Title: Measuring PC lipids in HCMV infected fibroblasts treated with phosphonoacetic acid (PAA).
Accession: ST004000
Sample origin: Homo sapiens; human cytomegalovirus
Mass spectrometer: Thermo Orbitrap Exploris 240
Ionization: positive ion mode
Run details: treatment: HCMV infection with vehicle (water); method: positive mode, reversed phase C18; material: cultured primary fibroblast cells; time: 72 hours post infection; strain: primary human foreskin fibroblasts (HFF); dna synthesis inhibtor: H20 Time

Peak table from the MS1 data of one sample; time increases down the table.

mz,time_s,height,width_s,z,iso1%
726.6757,570,1.7e5,5,1,60
885.7136,570,1.1e5,23,-,-
740.6920,570,8.1e4,4,-,-
768.5878,570,6.8e4,13,-,-
684.6293,571,1.8e5,7,1,60
804.6837,571,1.2e5,23,-,-
700.6555,571,6.9e4,7,-,-
306.2904,571,6.7e4,27,-,-
664.6601,572,5.9e5,6,1,49
980.2780,572,3.8e5,4,1,84
646.6493,572,2.6e5,5,1,57
765.7804,572,2.3e5,6,1,39
854.6986,572,2.2e5,27,-,-
686.6417,572,1.9e5,5,1,36
385.3467,572,1.7e5,6,-,-
699.5926,572,1.0e5,13,-,-
726.5027,572,9.4e4,62,-,-
752.7678,572,8.0e4,7,-,-
668.6937,572,7.5e4,36,-,-
774.6001,572,6.7e4,5,-,-
694.6344,573,1.4e5,7,1,63
759.5733,574,1.0e5,43,-,-
439.4620,574,1.0e5,17,-,-
840.6841,574,8.6e4,8,-,-
681.7057,574,6.5e4,8,-,-
517.4465,574,6.3e4,20,-,-
1058.8359,575,1.0e5,9,1,101
624.8467,575,9.8e4,13,-,-
846.6946,576,1.0e5,12,-,-
698.6289,576,8.3e4,5,-,-
424.8968,576,8.2e4,50,-,-
881.7183,576,1.2e5,27,-,-
700.2521,576,6.3e4,8,-,-
830.6993,577,4.5e5,21,1,50
647.4585,577,4.5e5,6,1,41
719.4361,577,6.6e4,19,-,-
872.7101,578,9.2e5,19,1,55
712.4865,578,6.6e4,23,-,-
922.7255,579,3.2e5,26,1,65
856.7148,579,2.8e5,21,-,-
901.7358,579,7.4e4,5,-,-
858.6940,580,3.7e5,6,1,49
880.6776,580,1.3e5,7,1,59
205.0860,581,7.9e4,18,-,-
226.1590,581,7.8e4,7,-,-
488.8723,581,6.3e4,8,-,-
908.2588,582,6.8e4,20,-,-
880.7146,583,1.9e5,22,-,-
857.7181,584,1.6e5,17,-,-
699.2558,584,9.4e4,37,-,-
536.1653,584,7.3e4,26,-,-
660.6649,585,5.3e5,5,1,49
779.7963,585,4.0e5,5,1,61
700.6576,585,2.9e5,5,1,49
765.7804,585,2.6e5,4,1,40
751.7648,585,1.8e5,6,1,61
737.7492,585,1.8e5,5,1,70
658.5105,585,7.0e4,13,-,-
703.5750,585,6.4e4,12,-,-
577.4208,586,6.4e4,6,-,-
213.2042,587,8.8e4,7,-,-
834.6152,587,7.7e4,11,-,-
530.4199,587,6.5e4,19,-,-
217.1070,588,8.2e4,23,-,-
734.5682,588,7.4e4,22,-,-
948.7414,589,1.7e5,18,1,69
661.6165,589,1.2e5,52,-,-
685.4354,589,1.1e5,126,-,-
698.6289,589,8.2e4,5,-,-
384.3471,589,6.5e4,30,-,-
1054.2969,590,2.6e5,5,1,102
628.6027,590,1.0e5,6,-,-
906.7307,590,7.7e4,19,-,-
705.4204,590,7.5e4,36,-,-
443.2195,590,6.4e4,9,-,-
1056.2955,591,3.6e5,4,1,65
967.8207,591,7.6e4,14,-,-
762.5281,591,7.0e4,12,-,-
1390.9753,592,2.5e5,11,1,87
367.3360,592,8.7e4,11,-,-
562.4459,592,6.4e4,5,-,-
1373.9478,593,7.6e4,7,-,-
1395.9307,594,1.1e5,9,-,-
696.6498,594,1.0e5,12,-,-
662.6807,594,9.3e4,4,-,-
701.6055,594,9.2e4,5,-,-
784.5846,594,6.8e4,7,-,-
647.4585,595,7.8e5,6,1,43
577.4210,595,9.0e4,14,-,-
518.3837,595,7.7e4,50,-,-
974.7567,595,6.5e4,19,-,-
1417.9127,595,6.3e4,8,-,-
912.7407,596,1.1e5,14,-,-
886.7250,596,8.0e4,30,-,-
804.6046,597,8.3e4,15,-,-
815.5859,597,6.9e4,10,-,-
924.7405,598,2.1e5,35,1,75
1440.9918,598,1.0e5,8,-,-
882.7297,598,8.1e4,20,-,-
544.1376,598,7.9e4,28,-,-
467.4934,598,7.9e4,66,-,-
512.4157,598,6.7e4,4,-,-
520.4357,598,6.7e4,17,-,-
722.6658,599,1.6e5,6,-,-
665.5688,599,9.9e4,21,-,-
1416.9893,600,1.6e5,13,1,107
806.7594,600,7.7e4,5,-,-
610.6245,600,6.4e4,22,-,-
1421.9454,601,1.4e5,9,1,72
624.8463,601,1.0e5,23,-,-
695.7213,601,7.7e4,35,-,-
760.8219,602,7.3e4,4,-,-
510.0516,602,7.2e4,24,-,-
719.4359,602,7.1e4,6,-,-
687.2014,603,8.0e4,43,-,-
838.8385,603,6.9e4,12,-,-
712.4855,603,7.4e4,14,-,-
1405.9949,603,6.5e4,4,-,-
862.6469,604,8.4e4,30,-,-
680.7027,604,6.7e4,13,-,-
612.1824,604,6.4e4,50,-,-
491.3925,605,7.4e4,8,-,-
1443.0057,606,1.6e5,11,1,97
766.7075,606,8.8e4,5,-,-
533.4391,606,7.3e4,30,-,-
716.6759,606,6.4e4,15,-,-
820.5209,607,1.8e5,17,-,-
950.7561,607,1.4e5,23,1,65
821.1905,607,1.0e5,17,-,-
815.5854,607,7.3e4,11,-,-
640.6628,607,6.5e4,14,-,-
383.3307,607,6.4e4,9,-,-
238.1671,607,6.4e4,10,-,-
1397.9445,608,1.1e5,15,-,-
604.6028,608,1.0e5,5,-,-
517.4458,608,9.6e4,14,-,-
318.2445,608,7.9e4,7,-,-
762.2177,608,6.7e4,18,-,-
278.2454,608,6.5e4,73,-,-
875.7293,608,6.5e4,10,-,-
1130.3141,609,3.7e5,5,1,72
1128.3154,609,2.9e5,5,1,102
1392.9900,609,1.7e5,8,1,83
489.3129,609,9.6e4,33,-,-
705.4202,609,8.2e4,5,-,-
900.7411,610,7.9e5,19,1,59
927.7603,610,3.8e5,21,-,-
858.7303,610,1.2e5,14,1,55
438.3786,610,6.6e4,49,-,-
556.2551,610,6.4e4,5,-,-
206.1903,611,1.1e5,62,-,-
1398.9504,611,9.1e4,7,1,65
444.4047,611,8.6e4,16,-,-
468.3889,611,6.5e4,35,-,-
630.6181,612,6.0e5,5,1,45
324.2467,612,8.4e4,33,-,-
531.4618,612,7.2e4,30,-,-
207.1856,612,6.6e4,30,-,-
884.7470,612,6.4e4,11,-,-
1423.9609,613,5.2e5,10,1,102
515.8911,613,9.1e4,16,-,-
251.1641,613,8.0e4,12,-,-
1419.0055,614,8.7e5,10,1,81
1445.9445,614,3.0e5,9,1,98
1401.9792,614,2.1e5,10,1,89
1467.9267,614,1.6e5,8,1,81
1470.0252,614,8.9e4,17,-,-
926.7567,615,6.5e5,21,-,-
610.6247,615,7.6e4,10,-,-
520.4360,617,8.0e4,11,-,-
834.5230,617,7.4e4,19,-,-
759.5733,617,7.0e4,13,-,-
556.4420,617,6.7e4,13,-,-
698.6660,618,6.7e4,4,-,-
311.2944,618,6.4e4,18,-,-
1469.0214,619,1.6e5,10,-,-
274.2741,619,1.1e5,50,-,-
654.3133,619,1.1e5,67,-,-
969.8355,619,7.2e4,12,-,-
443.2196,619,6.8e4,33,-,-
496.4201,619,6.6e4,31,-,-
1445.0210,620,4.4e5,11,1,86
1449.9762,620,3.1e5,9,1,88
1471.9596,620,1.8e5,8,1,85
1427.9939,620,1.5e5,10,1,84
1493.9426,621,8.4e4,12,1,96
300.0722,622,6.9e4,73,-,-
725.6849,623,1.1e5,9,-,-
808.7750,623,1.0e5,6,-,-
976.7723,623,8.1e4,20,-,-
952.7720,624,1.2e5,23,-,-
907.2603,624,6.3e4,5,-,-
1433.0212,625,1.8e5,9,1,78
1437.9765,625,1.1e5,9,-,-
1496.0407,625,6.4e4,12,-,-
750.6968,626,1.1e5,8,1,68
545.4397,626,6.7e4,12,-,-
862.6466,626,6.7e4,6,-,-
1203.3339,627,3.3e5,5,1,87
1202.3337,627,2.7e5,5,-,-
1498.9749,627,9.3e4,14,1,62
591.4364,627,8.1e4,5,-,-
953.7757,627,6.5e4,17,-,-
1471.0368,628,2.1e5,13,1,97
1423.0281,628,1.1e5,11,-,-
582.8620,628,8.8e4,28,-,-
559.4936,628,8.5e4,30,-,-
262.1519,628,7.5e4,6,-,-
1448.9643,628,6.8e4,7,-,-
510.0522,628,6.6e4,20,-,-
1421.0194,629,2.6e5,12,-,-
577.4209,629,1.1e5,24,-,-
531.4620,629,6.8e4,14,-,-
205.0859,629,6.5e4,25,-,-
1425.9761,630,1.9e5,11,1,67
726.5025,630,8.6e4,14,-,-
217.1071,630,8.0e4,23,-,-
1459.0360,630,7.2e4,13,-,-
1469.9434,630,7.2e4,7,-,-
812.6547,630,5.5e5,6,1,58
854.7021,630,2.1e5,4,1,57
896.7492,630,1.8e5,5,1,75
882.7328,630,1.5e5,5,-,-
899.7290,630,9.1e4,10,-,-
1403.9930,630,9.0e4,10,1,64
1422.0243,631,2.5e5,9,-,-
1476.9936,631,1.3e5,17,-,-
562.4464,631,1.0e5,18,-,-
922.7243,631,8.9e4,10,-,-
1447.9610,631,8.2e4,10,-,-
614.4831,632,9.7e4,29,-,-
240.2322,632,8.4e4,88,-,-
1470.9567,632,7.1e4,5,-,-
244.2271,632,6.8e4,12,-,-
1495.9574,633,2.1e5,9,1,79
467.3821,633,7.3e4,13,-,-
874.6534,633,6.2e4,6,-,-
1473.9749,634,3.4e5,10,1,106
312.3261,634,9.9e4,31,-,-
1451.9923,635,6.8e5,9,1,88
1430.0093,635,3.9e5,9,1,63
610.6241,635,7.1e4,14,-,-
680.7028,635,6.4e4,56,-,-
1497.0512,637,1.1e5,13,-,-
236.1726,637,6.4e4,15,-,-
632.6339,638,1.9e5,6,1,52
1455.0074,638,1.5e5,14,-,-
782.5675,638,8.4e4,14,-,-
978.7879,638,7.3e4,18,1,88
207.1855,638,6.2e4,16,-,-
439.4620,639,1.1e5,31,-,-
804.6042,639,7.6e4,9,-,-
760.8216,639,7.1e4,9,-,-
485.4672,639,6.8e4,19,-,-
1498.0541,640,8.6e4,13,-,-
556.4419,640,6.3e4,14,-,-
1473.0513,641,4.4e5,8,1,78
1478.0071,641,2.5e5,11,1,95
1499.9896,641,1.3e5,11,1,105
1457.0301,641,9.5e4,10,-,-
562.4015,641,7.9e4,65,-,-
492.8838,642,8.3e4,25,-,-
217.1070,642,7.0e4,7,-,-
213.2042,642,6.9e4,7,-,-
779.5563,642,6.2e4,21,-,-
928.7722,643,2.0e5,23,1,76
682.4864,643,7.3e4,19,-,-
533.4390,643,6.7e4,14,-,-
1276.3529,644,2.7e5,4,1,90
954.7884,644,2.4e5,22,-,-
282.2215,644,1.3e5,10,-,-
258.2700,644,6.5e4,9,-,-
1462.0568,645,1.2e5,8,-,-
691.4046,646,8.3e4,14,-,-
324.2467,646,7.1e4,29,-,-
496.4199,646,6.8e4,10,-,-
726.6982,646,6.6e4,6,-,-
1423.0361,647,1.4e5,11,1,106
590.4777,647,8.8e4,91,-,-
740.6761,648,1.5e5,4,-,-
1461.0525,648,1.1e5,13,-,-
540.4465,648,9.1e4,10,-,-
304.2286,648,7.0e4,13,-,-
1428.9984,648,6.8e4,5,-,-
1450.0556,649,1.8e5,13,-,-
955.7920,649,1.3e5,14,-,-
1456.0228,649,9.4e4,18,-,-
453.3669,649,9.4e4,38,-,-
752.7135,649,6.4e4,5,-,-
1499.0682,650,1.2e5,18,1,83
468.3894,650,6.8e4,6,-,-
591.4361,651,7.8e4,29,-,-
1455.0109,652,1.1e5,14,-,-
719.4362,652,7.7e4,15,-,-
394.3465,653,8.1e4,17,-,-
746.5682,653,6.3e4,20,-,-
850.7859,654,1.4e5,6,1,58
808.7391,654,1.4e5,5,-,-
700.2527,654,8.5e4,13,-,-
1451.0595,654,8.4e4,14,-,-
217.1071,654,7.4e4,11,-,-
626.2818,654,6.5e4,13,-,-
766.6917,655,3.0e5,7,1,51
835.2393,655,9.7e4,75,-,-
660.6143,655,9.3e4,24,-,-
822.7543,655,9.2e4,6,-,-
467.4934,655,7.8e4,14,-,-
306.2904,655,6.9e4,17,-,-
1476.9964,655,6.8e4,13,-,-
1502.0061,656,1.7e5,8,1,71
1458.0433,656,1.3e5,11,1,90
210.1853,656,6.8e4,25,-,-
907.2600,656,6.7e4,13,-,-
311.2944,656,6.2e4,10,-,-
1480.0237,656,2.6e5,12,1,91
289.2098,656,1.6e5,21,-,-
244.2271,656,7.0e4,31,-,-
544.1374,656,6.8e4,26,-,-
249.1848,656,6.7e4,12,-,-
220.2060,656,6.4e4,7,-,-
1475.0675,657,4.0e5,11,1,99
236.1726,657,6.3e4,11,-,-
237.1960,659,8.9e4,5,-,-
1350.3737,660,2.1e5,5,1,90
834.7545,660,1.0e5,11,1,74
862.7839,660,1.0e5,10,-,-
517.4464,660,6.3e4,24,-,-
1352.3708,661,2.8e5,5,1,82
610.6247,661,6.7e4,15,-,-
792.7074,662,2.4e5,10,1,62
876.8005,662,1.4e5,11,1,75
1501.0798,662,1.1e5,20,-,-
872.6496,662,9.4e4,30,-,-
492.8836,662,7.7e4,13,-,-
848.7699,664,9.3e4,19,-,-
862.6469,664,8.7e4,33,-,-
431.2378,665,1.0e5,13,-,-
626.2822,665,8.6e4,27,-,-
612.1819,665,6.4e4,14,-,-
262.1516,666,7.6e4,10,-,-
447.3467,667,1.1e5,31,-,-
488.8723,667,8.7e4,28,-,-
780.7075,667,8.0e4,6,1,77
251.1641,668,7.5e4,48,-,-
575.1746,668,6.5e4,9,-,-
318.2445,668,6.4e4,8,-,-
313.1436,668,6.3e4,9,-,-
467.3823,668,6.3e4,11,-,-
860.7703,669,8.7e4,5,1,82
467.4936,671,6.8e4,35,-,-
520.4359,671,6.6e4,19,-,-
211.1934,671,6.5e4,4,-,-
818.7232,672,2.1e5,10,1,54
453.4777,672,6.8e4,7,-,-
862.7834,672,6.4e4,8,-,-
821.1905,673,1.1e5,13,-,-
902.8168,673,9.8e4,19,-,-
213.2043,673,7.6e4,39,-,-
566.8883,674,2.0e5,78,-,-
791.5624,674,8.5e4,10,-,-
901.6467,675,4.9e5,5,1,47
978.7904,675,2.8e5,5,1,80
824.7703,675,1.9e5,5,-,-
570.4572,675,1.0e5,91,-,-
560.8708,675,1.0e5,22,-,-
491.3926,675,8.1e4,8,-,-
768.7075,676,6.4e5,5,1,58
852.8011,676,4.0e5,6,1,58
810.7543,676,3.9e5,5,1,67
838.7861,676,2.5e5,5,1,62
773.6627,676,1.5e5,4,-,-
225.2092,676,1.2e5,59,-,-
806.7236,676,1.1e5,9,-,-
248.0255,676,9.4e4,90,-,-
838.8372,676,9.3e4,6,-,-
300.0721,676,8.4e4,41,-,-
324.2467,676,7.3e4,31,-,-
207.1855,676,7.0e4,22,-,-
1425.3923,677,1.8e5,5,1,134
614.4837,677,6.8e4,11,-,-
872.6507,678,8.8e4,5,-,-
526.4311,679,1.1e5,76,-,-
903.8197,679,8.1e4,11,-,-
591.4363,679,7.4e4,24,-,-
558.4514,680,7.7e4,25,-,-
836.7702,681,6.9e5,8,1,66
864.8009,681,5.1e5,8,1,66
799.6779,681,2.4e5,6,1,66
850.7854,682,4.4e5,8,1,62
423.3259,682,9.7e4,63,-,-
982.8197,682,9.1e4,24,-,-
815.6532,682,8.8e4,4,-,-
533.4391,682,7.8e4,8,-,-
251.1641,682,6.5e4,19,-,-
868.7386,683,1.4e5,7,1,50
832.7387,684,1.1e5,13,-,-
862.7856,687,8.8e5,8,1,47
904.8326,687,8.6e5,10,1,72
890.8164,687,5.6e5,10,1,58
876.8011,687,4.9e5,8,1,61
